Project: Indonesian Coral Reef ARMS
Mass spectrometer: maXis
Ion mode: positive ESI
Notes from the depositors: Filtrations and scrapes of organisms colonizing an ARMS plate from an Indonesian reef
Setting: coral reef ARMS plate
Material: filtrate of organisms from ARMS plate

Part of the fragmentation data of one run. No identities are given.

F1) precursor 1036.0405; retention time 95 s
948.3193|138; 945.9672|145; 944.9799|329; 944.1622|158; 943.9951|999; 943.9176|66; 889.5018|191; 866.6250|237; 833.7333|191; 830.0650|296; 784.6240|302; 783.6096|177; 714.2361|401; 677.7929|217; 449.8901|315; 116.9400|204; 115.0318|789; 107.9655|302

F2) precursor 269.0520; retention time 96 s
230.9352|222; 227.8664|242; 208.9113|184; 203.9073|230; 194.9251|171; 182.8982|159; 178.0083|150; 177.0244|138; 177.0045|305; 173.9423|188; 172.9305|159; 170.9913|167; 161.0347|171; 149.0096|293; 146.9142|255; 132.0015|163; 130.9999|999; 130.9335|188; 115.0217|134; 112.9933|167; 99.9771|171; 98.9755|430

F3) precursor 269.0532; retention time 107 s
248.9649|169; 216.9530|195; 214.9728|96; 205.9987|132; 198.9162|76; 195.0224|149; 192.0183|106; 191.9301|93; 178.0189|136; 168.9777|86; 167.0145|132; 149.0123|533; 137.1012|109; 130.9992|999; 113.9994|169; 112.9859|205; 105.0672|119; 99.9751|132; 98.9762|149; 91.0552|106; 71.0786|152; 46.0549|116

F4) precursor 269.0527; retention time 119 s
240.9437|183; 234.9539|133; 230.9229|158; 212.9870|166; 198.9525|166; 195.0166|137; 177.0045|383; 172.9356|166; 167.9055|162; 167.0211|237; 161.0295|150; 149.0098|504; 144.9305|100; 142.0007|175; 140.9473|171; 138.9647|225; 130.9994|999; 112.9911|208; 107.9633|179; 98.9876|200; 98.9757|146; 98.1013|241

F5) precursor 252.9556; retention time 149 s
252.9532|310; 234.9443|999; 231.0109|300; 216.9360|389; 212.9873|336; 200.9284|362; 199.9309|433; 196.9785|345; 194.9923|327; 183.1164|362; 183.0114|416; 166.9580|504; 161.0247|407; 160.9337|371; 152.0853|318; 146.9649|300; 135.0211|380; 133.0315|336; 127.0322|486; 123.1148|371; 123.0353|389; 115.0324|416

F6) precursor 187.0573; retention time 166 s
166.9117|267; 156.9841|297; 156.9567|376; 149.0133|49; 138.9607|366; 134.9379|356; 132.9408|415; 126.9681|524; 118.9655|188; 116.9688|999; 103.9279|346; 98.9589|386

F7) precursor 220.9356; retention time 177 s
182.9469|244; 177.0049|165; 167.0225|186; 156.9917|229; 149.0094|484; 145.0124|255; 142.0011|255; 141.9678|271; 136.9173|260; 134.9380|244; 132.9937|255; 130.9991|999; 128.9530|234; 119.9597|191; 112.9881|250; 101.9531|106; 100.9948|191

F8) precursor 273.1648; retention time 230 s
254.1198|457; 236.9475|266; 234.9468|371; 220.0540|504; 216.9062|257; 201.2050|438; 200.9341|238; 199.0988|314; 185.1149|171; 169.9831|438; 164.0544|95; 162.1379|438; 156.9517|409; 137.0896|428; 130.9999|780; 121.1112|504; 114.0207|466; 107.0864|999; 98.9747|485

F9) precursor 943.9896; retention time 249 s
943.9942|999; 927.5890|178; 862.7567|246; 836.9492|219; 835.8325|226; 825.6558|205; 814.7004|178; 812.6793|253; 807.7674|178; 780.7543|240; 760.7850|233; 744.2148|410; 729.0733|82; 728.3533|103; 726.6891|294; 724.5875|68; 717.7993|41; 336.1100|335; 188.0728|82

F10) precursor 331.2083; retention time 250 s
331.2047|999; 329.1904|342; 289.0939|129; 249.0149|209; 247.0871|155; 232.9568|191; 211.9600|182; 201.0693|164; 198.9217|133; 195.1084|182; 186.2048|195; 184.0681|226; 179.0718|133; 178.9467|231; 177.0084|151; 172.0938|182; 166.0512|124; 140.9142|218; 137.0964|231; 131.9762|346; 131.0951|191; 88.0249|200

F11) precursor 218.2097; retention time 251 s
218.2078|766; 208.9685|43; 200.2022|264; 174.1821|300; 172.1613|251; 170.9234|215; 156.1750|233; 137.9880|264; 131.0028|239; 128.9775|319; 128.0592|257; 124.0283|325; 120.0640|270; 106.0838|999; 104.0667|251; 102.0920|398; 99.0002|251; 49.9353|300

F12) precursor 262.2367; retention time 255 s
220.9468|244; 218.9367|331; 209.9284|275; 201.2053|300; 200.9137|250; 200.1969|999; 168.9728|225; 163.9603|293; 162.9221|225; 149.0547|275; 149.0160|262; 145.0124|237; 138.8525|256; 136.9453|343; 136.1824|337; 131.0023|524; 126.0249|293; 122.1012|381; 121.9781|237; 115.0368|287; 103.1018|381; 102.0878|300

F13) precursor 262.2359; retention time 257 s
262.2332|211; 220.9263|96; 216.1919|126; 201.2002|98; 200.1997|999; 189.0872|111; 182.1887|98; 176.0939|122; 172.9650|100; 156.1737|156; 150.1137|96; 149.9577|111; 146.1206|132; 138.0306|124; 135.0815|113; 132.1022|100; 127.9967|111; 119.0917|124; 117.0092|96; 103.1059|102; 102.0895|339; 99.9754|104

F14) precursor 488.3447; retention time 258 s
481.2541|492; 449.0683|537; 446.3394|477; 437.2530|641; 427.1200|999; 413.2570|581; 396.8544|626; 391.0512|671; 382.9698|686; 376.9563|611; 358.9903|626; 350.8686|537; 350.3730|537; 345.2838|462; 298.9507|492; 244.0811|492; 183.0063|581; 171.9534|820; 164.9175|522; 162.9350|581; 140.0677|552; 115.0454|566

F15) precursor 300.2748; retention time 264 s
290.1205|300; 263.7316|711; 255.0502|276; 242.2432|264; 240.1352|294; 237.1068|300; 235.8672|270; 235.1719|270; 224.1085|306; 221.2217|264; 218.9805|276; 217.1143|264; 213.1397|364; 198.9780|264; 171.0330|276; 162.1353|264; 150.0598|323; 141.1477|540; 140.1433|999; 137.0942|259; 123.1157|359; 112.0232|306

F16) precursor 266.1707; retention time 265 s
250.9001|146; 233.0998|253; 199.0201|270; 198.9500|230; 191.9494|275; 187.9009|180; 177.0033|163; 172.9096|191; 170.9497|286; 166.9502|275; 164.9376|180; 162.9422|303; 153.0195|208; 150.9681|196; 149.0059|326; 138.9883|225; 134.1022|213; 133.0280|230; 131.9970|286; 130.9988|999; 112.9891|342; 95.9060|191

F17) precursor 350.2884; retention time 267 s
304.9671|469; 292.1948|389; 288.2397|645; 263.1418|389; 244.2233|999; 241.1905|486; 232.9583|451; 222.1368|389; 210.9033|539; 209.0028|442; 201.1319|521; 193.1005|592; 189.8945|530; 189.0945|486; 186.9930|460; 184.9898|477; 181.0854|513; 147.1165|645; 147.0876|530; 146.1164|433; 131.0083|407; 127.0767|371

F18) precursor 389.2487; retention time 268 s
389.2474|999; 387.1696|79; 376.9393|75; 364.0256|79; 333.1783|59; 331.2050|79; 281.0789|66; 278.0605|63; 272.8776|73; 269.9429|114; 238.8872|89; 231.9249|127; 231.1163|59; 221.9056|75; 217.1579|89; 211.0076|73; 203.9069|61; 203.1119|63; 180.9971|64; 135.0717|61; 124.9899|86; 95.0850|68

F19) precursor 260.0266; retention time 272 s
244.9273|250; 235.9499|323; 234.9482|330; 218.9630|367; 209.9369|264; 198.9262|309; 187.1052|264; 184.0712|250; 174.9888|242; 169.0787|330; 167.0172|353; 163.0313|294; 156.9692|235; 150.1038|404; 142.9870|345; 141.0231|397; 130.9999|999; 127.0996|294; 123.0839|478; 113.9974|345; 113.0558|287; 112.9923|500

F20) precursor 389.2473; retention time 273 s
387.2378|999; 361.2074|177; 356.8967|199; 344.1494|177; 330.8877|177; 315.1988|183; 301.8761|215; 300.8914|236; 287.0949|242; 279.1647|258; 277.1431|177; 275.1422|354; 254.8664|199; 237.0736|199; 235.1774|295; 226.0469|177; 223.9749|252; 218.0925|247; 191.9581|252; 169.9938|252; 169.0479|236; 102.9928|220

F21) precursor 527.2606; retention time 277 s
524.3373|38; 472.2272|45; 464.3540|35; 455.0300|36; 438.1975|41; 437.1897|113; 411.8575|37; 399.1289|49; 396.4811|37; 293.1333|44; 277.1253|83; 276.1270|153; 275.1225|999; 273.1347|41; 252.1344|36; 250.1756|45; 232.8174|51; 220.9259|37; 217.0704|45; 209.1100|47; 152.0314|34; 140.1405|36

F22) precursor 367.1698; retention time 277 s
319.0012|116; 301.1498|122; 294.9955|137; 287.0910|109; 276.1252|104; 275.1201|999; 267.1548|116; 250.9443|124; 246.9748|145; 227.9356|106; 224.9765|135; 196.2223|153; 189.0869|109; 178.0721|137; 174.9229|104; 161.1308|119; 161.0348|109; 142.0887|137; 137.0992|114; 122.0747|104; 119.0827|166; 115.0311|106

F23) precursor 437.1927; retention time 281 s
437.1880|999; 399.0766|295; 381.3110|256; 378.8820|269; 351.1471|205; 329.1763|282; 309.1388|288; 304.9641|224; 303.1109|237; 302.9273|314; 299.1941|224; 284.8591|199; 273.9671|435; 260.9481|237; 257.9091|333; 243.0553|237; 236.0106|327; 229.1087|218; 212.1571|282; 207.0941|288; 157.0487|282; 126.0514|275

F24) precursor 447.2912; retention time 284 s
447.2915|999; 393.1192|209; 375.8008|203; 361.1874|263; 358.2355|203; 357.2116|225; 355.4082|241; 352.8875|241; 339.9264|230; 333.9240|225; 330.8831|198; 306.8824|203; 292.1648|263; 280.9625|198; 265.9588|313; 260.9708|263; 212.2326|258; 193.0483|280; 179.0693|192; 164.9145|230; 155.0722|220; 133.0761|198

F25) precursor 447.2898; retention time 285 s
447.2898|999; 445.2710|65; 423.1998|66; 419.2945|90; 416.2272|90; 404.8991|84; 399.2400|79; 385.3212|95; 357.3999|65; 341.0393|93; 338.2443|70; 325.8987|99; 321.8905|65; 318.9086|84; 306.8687|75; 301.0564|72; 291.2097|70; 275.0524|81; 252.9186|70; 243.0959|100; 232.9570|77; 135.0234|81

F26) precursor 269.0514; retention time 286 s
254.1578|244; 250.1503|159; 238.2175|166; 237.1497|116; 226.9240|124; 207.8253|124; 198.9836|151; 177.0046|128; 174.9175|155; 173.9292|93; 170.9575|147; 168.0837|166; 149.0108|128; 141.9582|81; 132.9706|132; 131.0009|999; 129.9515|105; 112.9943|155; 109.0976|139; 104.8735|116; 98.9813|205; 97.0967|135

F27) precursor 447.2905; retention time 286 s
447.2915|999; 445.1870|22; 409.3327|23; 391.1881|21; 382.8560|32; 356.0767|22; 336.8876|22; 331.1839|27; 307.9330|26; 294.9339|24; 292.8253|34; 289.1348|25; 254.1134|34; 250.1094|24; 248.0801|24; 247.0217|21; 241.1911|29; 234.0063|21; 228.0978|23; 188.1274|23; 103.0370|28; 72.0450|32

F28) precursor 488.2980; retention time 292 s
488.2985|999; 473.3962|233; 471.2767|224; 470.3065|257; 460.2590|209; 458.8468|200; 453.1897|285; 431.8425|195; 428.8202|200; 414.2891|209; 413.2684|181; 368.9000|281; 349.8885|214; 348.9287|219; 331.9345|247; 318.1631|181; 232.1076|190; 211.0950|185; 180.0778|228; 145.0124|171; 142.0889|200; 135.0236|181

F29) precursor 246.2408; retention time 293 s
246.2414|999; 236.8802|262; 229.2352|315; 228.2301|657; 226.2171|294; 202.2102|481; 197.9239|219; 184.2143|262; 175.0440|219; 170.9628|256; 161.0904|294; 160.9894|198; 143.9668|283; 138.9673|240; 135.0535|230; 133.0385|262; 132.0965|203; 106.9484|251; 106.0827|919; 102.9482|235; 102.0918|646; 97.0085|262

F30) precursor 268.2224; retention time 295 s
250.0501|424; 236.9449|292; 232.9636|212; 205.0091|274; 198.2407|168; 198.1231|336; 195.0089|327; 178.0033|354; 177.0049|575; 166.9814|451; 160.9719|521; 155.0800|486; 149.0112|681; 139.9994|389; 130.9991|999; 123.1150|354; 119.0808|345; 112.9903|398; 111.1216|345; 100.9868|460; 98.9836|610; 98.9765|362

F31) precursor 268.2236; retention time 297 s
250.1506|246; 230.9507|169; 225.2664|195; 220.9616|175; 218.8454|91; 218.0423|117; 202.9254|156; 200.9343|136; 197.0765|396; 184.0038|110; 182.0731|266; 181.9613|357; 179.0696|272; 164.1285|246; 157.8858|84; 156.9145|331; 149.0121|292; 141.0516|285; 131.1593|97; 131.0681|52; 130.9993|999; 112.9881|246

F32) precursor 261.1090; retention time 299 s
259.1514|296; 253.1942|342; 229.1000|276; 223.0551|355; 215.2134|598; 214.2121|999; 213.9586|315; 206.9856|283; 204.1178|335; 203.0954|270; 190.0007|276; 184.9862|545; 183.9469|368; 181.1020|270; 169.0062|348; 149.0132|519; 141.0349|315; 137.0919|329; 135.0304|302; 130.9990|855; 125.9846|270; 109.0665|329

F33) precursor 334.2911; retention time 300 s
316.2769|203; 300.9979|161; 273.2532|171; 272.2599|772; 268.1154|140; 261.9075|227; 243.1146|140; 242.1566|140; 228.2291|999; 215.9897|178; 191.1424|175; 190.1366|150; 188.1193|168; 184.2057|157; 174.9808|168; 161.0980|259; 157.0665|157; 147.1194|286; 146.1217|154; 140.0039|147; 132.1011|290; 131.0028|185

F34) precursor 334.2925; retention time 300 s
334.2903|201; 317.1372|114; 316.2730|119; 281.1093|112; 273.2616|272; 272.2561|999; 263.1585|117; 229.2341|233; 228.2301|775; 223.9177|107; 209.0550|119; 207.9543|144; 197.9404|107; 187.9962|126; 187.8298|112; 184.2020|206; 178.9388|107; 146.1170|178; 132.1015|359; 125.0947|133; 125.0212|114; 115.0536|119

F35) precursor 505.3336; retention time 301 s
505.3354|999; 486.2475|86; 469.7430|128; 415.2773|95; 404.7347|99; 404.0623|106; 369.1783|108; 360.9264|93; 342.9494|82; 337.2528|86; 334.8666|95; 318.1482|106; 291.1620|117; 268.9402|84; 267.1448|90; 266.1730|284; 262.0715|99; 261.1058|123; 260.9547|110; 236.1238|104; 213.1062|84; 209.0896|95

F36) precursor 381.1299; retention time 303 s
381.1277|999; 318.1450|174; 317.2971|174; 315.0322|234; 302.9277|134; 292.1446|130; 291.1385|174; 285.9691|164; 282.8877|134; 273.2615|177; 272.2561|224; 245.9031|137; 244.9926|147; 230.1284|147; 228.9614|180; 223.0461|157; 220.1337|137; 179.0348|130; 163.0770|137; 147.1170|144; 130.9974|150; 110.0101|164

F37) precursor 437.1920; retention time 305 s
437.1902|999; 422.1400|189; 351.1923|194; 345.0095|175; 333.9570|175; 322.9484|189; 313.9344|241; 292.8867|189; 284.0806|260; 271.1056|185; 262.0492|218; 261.1832|218; 257.1492|213; 248.0394|180; 247.9516|180; 237.1650|256; 220.1721|194; 208.1468|185; 207.9430|170; 181.0832|194; 147.0228|194; 125.0169|213

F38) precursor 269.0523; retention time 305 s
243.9594|245; 234.9480|234; 210.0088|251; 205.0315|298; 198.9584|234; 197.0037|245; 192.8881|257; 177.0245|339; 177.0006|275; 167.0146|520; 163.0718|286; 163.0362|234; 156.0901|263; 149.0094|485; 148.9671|345; 137.0639|240; 131.0011|999; 121.1046|257; 112.9887|269; 109.1018|280; 108.9709|339; 98.9802|269

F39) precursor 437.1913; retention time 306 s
437.1906|999; 435.2946|181; 435.1575|190; 373.1708|228; 328.3218|181; 318.1382|215; 304.1000|220; 303.1226|323; 302.9419|245; 299.1535|215; 293.0982|185; 277.1064|237; 259.0969|190; 232.1378|177; 225.0453|258; 215.0665|177; 199.1383|194; 171.0566|181; 170.0507|185; 164.0775|181; 127.0750|177; 103.9686|172

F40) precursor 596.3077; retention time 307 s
593.3897|107; 570.2140|86; 523.2557|87; 522.2712|205; 506.2893|98; 505.8497|75; 505.2667|330; 504.2655|999; 503.0067|86; 496.2667|84; 477.2320|87; 454.2622|73; 412.2906|82; 349.1591|86; 323.9618|84; 305.1873|78; 283.2228|82; 265.1970|71; 228.1853|89; 215.1658|75; 195.1172|111; 153.0541|87

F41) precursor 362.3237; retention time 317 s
353.1727|237; 344.3115|248; 343.0168|323; 317.0957|271; 307.1833|271; 300.2827|999; 271.1423|283; 259.8378|248; 256.2602|358; 253.0205|248; 242.9165|410; 242.0766|254; 231.1748|254; 219.0871|306; 215.0347|231; 206.9430|243; 191.9167|260; 187.1110|237; 166.1544|271; 139.0051|243; 133.1018|277; 132.0956|271

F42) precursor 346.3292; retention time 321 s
346.3263|422; 286.2911|207; 285.3007|211; 284.2904|999; 271.9579|198; 268.8813|155; 267.1707|177; 264.1860|220; 256.2814|207; 234.9995|190; 232.9476|172; 215.1068|168; 212.2411|237; 207.9628|185; 183.0703|155; 182.0833|194; 159.9931|159; 151.9747|258; 139.0797|284; 136.0543|215; 134.0329|181; 109.0019|237

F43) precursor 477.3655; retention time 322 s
475.2146|153; 426.2919|146; 387.2847|146; 379.2347|168; 377.8677|153; 371.9561|161; 329.1259|157; 298.9223|161; 295.1338|161; 294.8653|171; 288.9519|171; 280.9057|175; 257.1075|146; 251.1781|425; 250.1729|999; 227.1638|161; 198.0665|218; 178.9654|157; 177.1091|143; 175.0675|168; 169.0992|157; 107.9613|164

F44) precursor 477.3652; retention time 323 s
475.2870|161; 441.2369|185; 429.2888|157; 403.0863|164; 387.2413|175; 378.0493|189; 364.9948|178; 356.2714|161; 338.8847|146; 331.0059|182; 327.3731|161; 323.9179|182; 311.1049|185; 253.1842|178; 252.1939|157; 250.1761|999; 229.1176|164; 209.1556|157; 186.9632|175; 179.0345|221; 158.8998|196; 133.0852|196

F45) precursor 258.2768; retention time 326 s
256.2638|188; 256.1800|179; 214.9555|175; 184.1089|179; 181.9843|240; 175.0598|192; 174.9809|201; 171.0617|209; 159.1185|249; 158.9629|222; 156.9742|227; 155.0005|188; 136.9219|170; 130.9998|999; 130.8312|192; 128.0573|218; 127.0031|179; 125.0236|222; 121.0630|205; 112.9892|214; 107.0885|192; 100.9883|349

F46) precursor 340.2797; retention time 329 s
340.2788|231; 325.2380|143; 301.9377|154; 286.0464|162; 281.9945|158; 265.1837|180; 264.9537|173; 257.0247|154; 249.1440|151; 240.2328|999; 230.0891|191; 229.0216|176; 219.0925|198; 212.1950|180; 206.9740|176; 194.9279|158; 193.9371|162; 183.1729|140; 174.0526|176; 173.0117|330; 154.0898|143; 121.1024|147

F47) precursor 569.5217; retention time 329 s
569.5244|91; 481.8602|89; 474.3488|100; 457.1977|104; 450.1393|96; 408.9100|102; 407.0206|128; 369.7410|100; 362.0809|108; 336.8511|94; 324.2982|96; 298.2657|94; 297.2530|519; 296.2575|999; 289.0333|94; 260.1453|113; 213.7839|111; 147.0807|89; 136.0800|100; 131.0771|94; 130.9996|179; 118.0944|91

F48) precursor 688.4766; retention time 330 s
686.4271|93; 515.7543|142; 515.2075|101; 476.8402|98; 452.8840|93; 446.8347|101; 437.1813|104; 434.8332|163; 402.8752|98; 392.3109|91; 373.1473|106; 340.2900|116; 286.9190|106; 276.2757|98; 275.2752|295; 274.2711|999; 226.9480|111; 187.0534|124; 175.0913|101; 134.0261|109; 133.0854|104; 115.0324|106

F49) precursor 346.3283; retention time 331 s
346.3282|538; 331.2129|307; 329.3320|328; 323.1380|342; 285.3019|622; 284.2920|999; 264.1541|280; 241.2502|524; 241.2292|622; 240.2709|384; 240.2303|768; 220.9643|349; 211.1179|307; 185.1148|300; 163.0795|259; 148.1205|286; 142.0341|335; 134.0284|349; 131.0110|419; 108.9625|300; 102.0937|405; 95.9918|321

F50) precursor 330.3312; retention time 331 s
330.3317|999; 312.3172|247; 271.0859|212; 269.0972|207; 268.3023|310; 261.1157|212; 260.9356|253; 249.0372|241; 239.9872|270; 222.8707|253; 221.0027|253; 217.9862|270; 214.0925|207; 187.1459|201; 184.9740|218; 184.0170|281; 173.0091|362; 172.1149|310; 167.0146|316; 166.9580|241; 131.0006|235; 122.0988|258

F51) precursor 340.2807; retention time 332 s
340.2789|999; 302.0660|146; 287.1790|163; 280.2695|146; 252.1345|139; 240.2327|229; 230.0260|189; 229.9022|133; 226.0736|169; 201.0923|179; 179.0723|183; 176.9161|136; 164.9173|146; 158.8952|143; 155.0947|139; 149.0207|133; 137.0920|169; 121.9956|186; 118.9656|149; 109.0977|133; 109.0603|139; 69.1009|139

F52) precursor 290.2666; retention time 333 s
249.1945|80; 243.2488|212; 242.2875|97; 242.2785|75; 242.2455|999; 242.1970|95; 239.0663|69; 220.9230|90; 210.9359|86; 210.2139|71; 201.0697|75; 198.9221|73; 193.8736|73; 178.0137|84; 177.1517|82; 145.0555|91; 137.1363|73; 130.9971|82; 123.0111|104; 122.0801|90; 118.0840|82; 111.1172|84

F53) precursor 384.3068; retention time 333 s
384.3079|999; 318.2339|102; 291.0878|76; 269.1954|84; 262.0333|83; 261.1770|72; 257.1813|70; 255.1108|104; 249.9113|81; 238.2485|77; 236.0661|86; 231.1381|93; 225.9682|98; 220.0010|77; 207.0659|69; 202.9934|76; 197.0765|91; 196.9954|70; 171.0566|74; 161.1334|137; 142.0935|102; 137.0524|76

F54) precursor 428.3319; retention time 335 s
428.3311|999; 335.1508|256; 330.8940|174; 329.9388|213; 302.9759|187; 281.1594|209; 281.0993|217; 279.1306|265; 272.9865|161; 269.1982|204; 266.1276|165; 261.9781|165; 223.1024|230; 202.0074|178; 183.0651|156; 175.0833|213; 156.9740|161; 148.0622|217; 142.9392|226; 138.0606|243; 135.1158|156; 121.0607|165

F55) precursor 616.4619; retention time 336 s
445.1663|385; 410.8363|370; 373.8899|322; 368.2730|385; 338.2299|338; 324.2769|338; 281.0896|385; 268.1513|338; 253.1531|315; 250.1882|472; 234.1733|425; 233.1759|330; 176.1333|433; 175.1307|897; 157.1189|677; 155.0674|322; 133.0946|354; 117.9560|315; 117.0912|999; 115.0730|378; 100.0847|315; 69.9955|338

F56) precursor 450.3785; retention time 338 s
450.3767|306; 448.2874|221; 391.1764|221; 389.3481|216; 389.1910|216; 388.3232|226; 388.0218|236; 346.8790|266; 318.9229|216; 307.9994|211; 306.9280|216; 306.2066|321; 300.2879|999; 294.9579|271; 248.9398|221; 236.1546|211; 230.8899|231; 212.2472|271; 209.0754|256; 171.0668|246; 133.0693|226; 124.0817|216

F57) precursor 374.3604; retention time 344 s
374.3637|567; 356.8888|395; 338.1325|373; 335.1842|336; 313.3229|626; 312.3224|999; 311.0145|403; 298.0839|336; 268.3047|380; 266.2872|313; 260.9583|477; 256.1228|313; 255.2285|336; 254.9075|320; 247.9738|403; 212.1083|320; 188.2041|343; 188.0048|350; 177.0193|365; 150.9879|336; 135.0210|336; 88.0755|313

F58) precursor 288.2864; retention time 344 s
288.2883|999; 263.0590|454; 258.0824|305; 249.1789|421; 239.0480|371; 227.0173|339; 212.0127|314; 211.0112|355; 208.1586|471; 205.0147|339; 201.0782|330; 197.0793|305; 196.0859|438; 193.9014|380; 170.9630|297; 156.9394|305; 149.0053|619; 133.1016|380; 130.9987|380; 112.9860|297; 106.0878|908; 101.9531|495

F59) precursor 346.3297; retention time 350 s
346.3290|409; 328.3160|104; 285.2947|319; 284.2916|999; 267.1254|106; 265.1739|148; 264.1691|275; 259.2887|132; 258.2738|116; 256.9002|104; 255.3172|127; 240.2630|120; 237.0730|118; 183.0139|104; 168.9414|118; 147.1193|116; 145.0840|123; 144.0598|113; 131.9603|111; 97.0711|111; 96.9927|118; 88.0735|111

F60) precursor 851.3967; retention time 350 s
808.0077|60; 737.7509|92; 724.2067|77; 714.0764|63; 710.1672|60; 708.2326|102; 698.3886|58; 657.4438|58; 582.8917|58; 529.2614|67; 440.9304|58; 439.1985|178; 438.1924|250; 437.3102|86; 437.1897|999; 436.7443|63; 419.3188|77; 374.3862|65; 354.2686|62; 249.9299|97; 189.1141|79; 184.0729|77

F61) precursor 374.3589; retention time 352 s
358.3109|386; 356.3528|631; 331.1409|359; 329.1844|368; 313.2476|403; 312.3234|999; 303.1568|386; 302.0800|456; 272.1721|403; 261.1418|386; 250.9824|543; 239.1650|438; 235.9899|500; 234.9972|377; 226.1395|359; 221.9450|394; 212.1084|350; 202.8886|350; 178.9685|359; 145.0987|412; 136.0826|359; 115.0881|464

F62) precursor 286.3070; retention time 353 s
235.9379|353; 235.1284|345; 234.9325|330; 224.9499|367; 212.9992|309; 210.9447|323; 197.1353|353; 191.0435|338; 185.1124|316; 167.0122|345; 157.0018|375; 150.0161|330; 149.0131|617; 140.9595|309; 135.1138|309; 130.9974|999; 121.1026|323; 119.0829|441; 116.9316|338; 112.9894|455; 105.0735|338; 98.0976|338

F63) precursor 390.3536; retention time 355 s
390.3545|485; 349.1482|248; 331.1700|378; 328.3180|999; 313.1948|237; 301.0916|254; 284.2891|508; 270.8604|254; 263.1485|254; 257.0954|265; 254.9267|231; 228.0412|231; 204.0925|299; 189.0544|248; 188.9613|260; 177.0116|260; 152.0807|231; 151.1519|237; 146.1163|469; 134.9866|260; 134.0103|231; 132.1001|277
